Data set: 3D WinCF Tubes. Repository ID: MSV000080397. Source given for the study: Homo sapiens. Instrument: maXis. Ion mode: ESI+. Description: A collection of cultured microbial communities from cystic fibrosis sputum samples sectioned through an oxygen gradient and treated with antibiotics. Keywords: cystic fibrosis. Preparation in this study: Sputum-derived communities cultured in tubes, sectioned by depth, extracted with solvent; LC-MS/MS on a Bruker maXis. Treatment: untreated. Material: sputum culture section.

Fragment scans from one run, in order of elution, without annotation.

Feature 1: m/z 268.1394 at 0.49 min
strong (>30%): 137.0440
medium (5-30%): 86.0897 94.0368 110.0320 111.0360 119.0315 121.0600 135.0282 136.0592 138.0456 152.0536 153.0417
weak (<5%): 132.1009 211.1051

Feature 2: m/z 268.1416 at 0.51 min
strong (>30%): 137.0432
medium (5-30%): 86.0933 110.0324 119.0320 121.0612 132.0964 135.0258 136.0604 138.0449 152.0553
weak (<5%): 91.0477 99.0425 103.0517 153.0407

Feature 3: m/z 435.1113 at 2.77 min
strong (>30%): 136.0596
medium (5-30%): 66.0177 145.0892 152.0545 177.0822 207.0749 216.0895 228.0972 232.1440 239.0795 244.1314 252.0750 293.1654 373.0841

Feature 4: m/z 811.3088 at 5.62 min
strong (>30%): 425.1341 426.1383
medium (5-30%): 86.0902 203.0568 249.0013 251.1326 277.1520 312.2200 334.2356 342.2346 427.1331 428.1298 491.9839 683.0619

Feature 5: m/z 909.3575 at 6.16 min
strong (>30%): 437.1920
medium (5-30%): 184.0728 269.2268 301.0427 438.1942 439.1949 490.1513 491.1322 495.1518 496.1494 496.2751 497.2662 499.1603 608.1522

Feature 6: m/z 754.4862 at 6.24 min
strong (>30%): 437.1936 438.1989
medium (5-30%): 120.0041 184.0718 213.1476 217.0104 260.1399 403.8591 429.3117 437.2895 439.2007 619.1149 620.3421 718.2667

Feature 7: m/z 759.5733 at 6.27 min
strong (>30%): 184.0719
medium (5-30%): 104.0991 124.9940 137.0741 162.0467 168.9280 185.0717 351.9079 437.2043 554.0015 623.2122 633.1768 633.7672 759.5749

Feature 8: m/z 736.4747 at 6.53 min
strong (>30%): 184.0705 437.1956
medium (5-30%): 104.1050 292.1183 323.2821 358.2188 430.3330 438.1989 453.2996 529.0820 591.5316 613.1138 666.1832 670.2838

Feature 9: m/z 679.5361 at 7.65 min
strong (>30%): 326.3050 536.5034 538.5206 539.5183
medium (5-30%): 101.0569 119.0869 162.0822 184.0720 235.2048 439.2165 495.2672 537.5660 538.5887 540.5250

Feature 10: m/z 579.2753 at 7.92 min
strong (>30%): 439.4095 579.2750
medium (5-30%): 131.8234 137.1368 138.1304 162.0516 184.0685 204.0920 259.0923 292.2850 339.3429 409.3422 440.4124 561.2631

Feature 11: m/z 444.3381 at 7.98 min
strong (>30%): 444.3434
medium (5-30%): 112.0376 114.0986 172.7971 184.0706 221.1089 236.1722 261.1233 304.1730 323.2327 341.2338 344.3344 371.2752 442.3925

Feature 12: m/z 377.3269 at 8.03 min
strong (>30%): 124.9962 128.0619 172.9539 176.0605 182.0824 183.0794 185.0969 195.0880 196.0926 205.1728 213.0925 231.2037 344.2200 360.3305

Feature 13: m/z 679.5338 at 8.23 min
strong (>30%): 184.0718 536.5043 537.5036 538.5161 539.5255 663.4557
medium (5-30%): 95.0980 112.1174 313.2746 326.3030 495.2673 540.5272 551.3266 608.3982

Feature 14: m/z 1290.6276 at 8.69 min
strong (>30%): 637.3028 638.3116 654.3321 659.2917
medium (5-30%): 81.0638 185.0777 487.4922 655.3359 660.2921 700.3348 703.5317 793.5610 862.5143 1086.7648

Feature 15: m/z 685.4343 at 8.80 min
strong (>30%): 184.0706 547.4649 685.4353
medium (5-30%): 95.0812 109.0986 127.0538 140.0671 238.2264 264.2859 277.1985 497.2717 548.4709 643.4370 683.5923

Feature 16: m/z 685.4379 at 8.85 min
strong (>30%): 184.0714 685.4375
medium (5-30%): 109.1009 124.9968 135.1205 224.7393 237.2217 264.2801 298.1608 425.2325 547.4698 548.5839 609.3997 681.5582

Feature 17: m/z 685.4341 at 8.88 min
strong (>30%): 184.0712 685.4379
medium (5-30%): 98.0206 137.0278 158.9393 185.0777 204.0840 277.1593 339.2888 391.3858 395.2533 547.4725 547.5296 665.4446

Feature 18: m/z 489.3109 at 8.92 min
strong (>30%): 489.3094
medium (5-30%): 109.0986 155.0063 167.0753 184.0722 192.1403 195.0001 213.1359 244.9465 273.2181 297.1688 355.2982 486.3697 487.3300

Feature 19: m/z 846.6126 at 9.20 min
strong (>30%): 184.0709
medium (5-30%): 183.1194 204.0776 239.2365 661.4542 661.6050 662.6061 665.5176 760.5693 779.5705 782.5659 789.5675 844.4977
weak (<5%): 233.0750

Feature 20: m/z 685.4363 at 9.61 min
strong (>30%): 547.4698 685.4363
medium (5-30%): 95.0807 229.1426 274.1226 375.2232 455.3046 533.4162 552.3359 553.3291 562.4507 609.3898 609.4216 683.4467

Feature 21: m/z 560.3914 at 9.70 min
strong (>30%): 197.0791 388.2468 560.3873
medium (5-30%): 107.0814 184.0705 190.1213 198.0800 208.1259 254.1317 305.1669 448.2637 500.3732 501.3737 558.3790

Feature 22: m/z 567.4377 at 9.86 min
strong (>30%): 202.1206 248.1279 249.1316 266.1403
medium (5-30%): 126.9710 174.1248 175.1104 194.1253 220.1327 230.1107 250.1292 260.7787 268.1440 310.3092

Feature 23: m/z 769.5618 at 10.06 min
strong (>30%): 184.0717 625.5130 626.5227 627.5353 628.5382 758.5641
medium (5-30%): 97.1093 313.2750 341.3015 629.5511 630.5573 766.5314 767.5347 769.5725

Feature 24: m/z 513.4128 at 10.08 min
strong (>30%): 513.4132
medium (5-30%): 48.9470 136.9253 140.0648 228.2360 416.2531 416.8130 424.3057 428.1429 444.3934 456.3700 472.9005 473.3632 497.7464

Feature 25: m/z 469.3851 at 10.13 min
strong (>30%): 469.3879
medium (5-30%): 109.0985 153.0497 185.0696 202.1117 216.1325 217.8162 227.2038 237.0923 242.1295 279.0282 405.4182 455.4652 466.4420

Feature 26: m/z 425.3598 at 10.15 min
strong (>30%): 425.3578
medium (5-30%): 79.0504 104.1072 124.0822 142.1167 177.1092 319.1854 326.1986 344.1499 366.3200 367.3670 397.3460 410.1071 423.3766

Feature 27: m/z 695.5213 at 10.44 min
strong (>30%): 274.1420 320.1484
medium (5-30%): 111.0509 164.0095 184.0679 256.1310 292.1493 302.1361 311.2953 321.1474 376.2151 551.5040 654.3195 693.5148

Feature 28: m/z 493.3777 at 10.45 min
strong (>30%): 405.3260 406.3272 433.3199 434.3264 451.3292
medium (5-30%): 195.0915 309.1063 365.1649 382.3667 407.3365 435.3275 450.6924 454.3476 493.3717

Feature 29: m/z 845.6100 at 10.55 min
strong (>30%): 297.0995 348.1490 780.5540 845.6114
medium (5-30%): 157.0952 175.1299 279.0851 280.0862 409.2159 721.4748 781.5511 782.5653 784.5735 785.5807

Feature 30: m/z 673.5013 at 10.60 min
strong (>30%): 119.0840 536.5045 673.4994
medium (5-30%): 129.0523 149.1336 177.1098 229.1477 239.2441 253.2110 294.2064 311.2976 585.5306 653.4381 671.4843

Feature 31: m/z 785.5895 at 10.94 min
strong (>30%): 184.0714
medium (5-30%): 146.9794 185.0725 504.3462 598.4836 599.4957 722.4874 723.4866 724.4910 725.5634 781.5552 782.5678 783.5871 785.5958

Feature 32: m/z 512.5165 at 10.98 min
strong (>30%): 512.5201
medium (5-30%): 48.9220 85.0239 97.0604 105.0669 298.2427 316.2164 336.8069 341.8418 414.4059 424.1094 426.8033 475.6801 483.0747

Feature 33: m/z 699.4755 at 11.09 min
strong (>30%): 184.0725
medium (5-30%): 87.0468 89.0559 119.0850 133.0638 153.0503 173.1504 200.1193 283.2569 371.0883 547.3833 632.4792 642.5142 697.4900

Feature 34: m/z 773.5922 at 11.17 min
strong (>30%): 184.0723
medium (5-30%): 121.1068 173.1532 310.1420 311.2983 335.2155 389.3246 591.5590 641.5073 642.5048 647.3989 660.5958 771.6056 773.6005

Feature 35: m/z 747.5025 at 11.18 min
strong (>30%): 744.5432 747.5035
medium (5-30%): 184.0690 251.0891 321.2771 341.3088 461.3262 603.5366 604.5311 605.5518 606.5514 687.4800 709.3898 745.5395

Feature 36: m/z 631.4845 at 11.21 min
strong (>30%): 629.4744
medium (5-30%): 131.0668 133.0772 176.0657 177.0853 180.1059 181.0809 319.2776 334.3121 335.2542 371.2328 475.2374 628.5362 631.4829

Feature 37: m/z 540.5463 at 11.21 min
strong (>30%): 282.2766 283.2856 540.5455
medium (5-30%): 109.0986 124.0821 128.1046 213.9929 249.7769 264.2743 381.3239 519.2932 521.4835 537.4742 538.5348

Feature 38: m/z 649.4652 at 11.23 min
strong (>30%): 589.4422 647.4456 649.4608
medium (5-30%): 213.0715 215.0061 262.2559 264.2690 405.1905 438.3210 477.3391 535.3191 588.5282 589.4819 647.6279

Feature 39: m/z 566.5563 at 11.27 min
strong (>30%): 264.2672 282.2756
medium (5-30%): 95.0846 236.2377 237.2397 252.2641 254.2375 265.2720 283.2820 299.3083 310.3044 327.3397 524.4025 566.5617

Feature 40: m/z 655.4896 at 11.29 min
strong (>30%): 588.5296 655.4893
medium (5-30%): 123.1161 147.0980 163.0271 190.0267 264.2734 311.2946 320.0802 341.3116 436.3703 589.5299 589.5795 590.5743

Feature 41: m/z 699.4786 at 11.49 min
strong (>30%): 184.0722
medium (5-30%): 88.0435 124.9978 194.1181 292.2340 364.2945 395.2878 420.2488 632.7260 641.5093 642.5253 656.4658 670.5038 699.4874

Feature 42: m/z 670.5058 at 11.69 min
strong (>30%): 670.5024
medium (5-30%): 181.0497 193.1165 205.1339 225.1422 239.0936 276.1219 281.1790 339.3228 341.3177 390.2473 413.3076 558.3798 668.5990

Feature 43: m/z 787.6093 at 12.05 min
strong (>30%): 164.0041 184.0737 785.5938
medium (5-30%): 120.9633 157.0658 191.0984 210.0806 232.0672 345.2405 600.4921 648.5163 650.5286 745.4830 787.6072

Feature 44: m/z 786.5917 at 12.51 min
strong (>30%): 184.0701 279.0859 297.0950 353.1629 786.5895
medium (5-30%): 146.9821 189.0907 235.0947 280.0933 647.4984 725.5538 726.5468 729.5211 784.5854

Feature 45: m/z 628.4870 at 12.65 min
strong (>30%): 560.5012 561.5059
medium (5-30%): 109.0943 216.9221 243.9453 261.1151 290.9541 313.2692 389.3774 475.2930 542.5270 559.6104 562.5045 626.3812

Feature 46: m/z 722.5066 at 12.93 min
strong (>30%): 542.4894 666.4770 685.4359
medium (5-30%): 86.1012 87.0408 146.9805 239.2364 351.0536 439.2028 559.4644 577.5136 599.4041 605.5365 667.4902

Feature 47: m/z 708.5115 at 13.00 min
strong (>30%): 184.0705 495.2653 551.3281 552.3279 607.3922 608.3925 663.4558
medium (5-30%): 98.9794 439.2052 607.4617 610.4031 664.4620 665.4612 667.4560

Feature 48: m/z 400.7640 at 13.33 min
strong (>30%): 184.0706
medium (5-30%): 194.0322 206.9188 223.0963 234.0533 255.0031 255.1142 259.1689 264.2701 270.1018 295.1503 311.3107 360.0195 399.2546
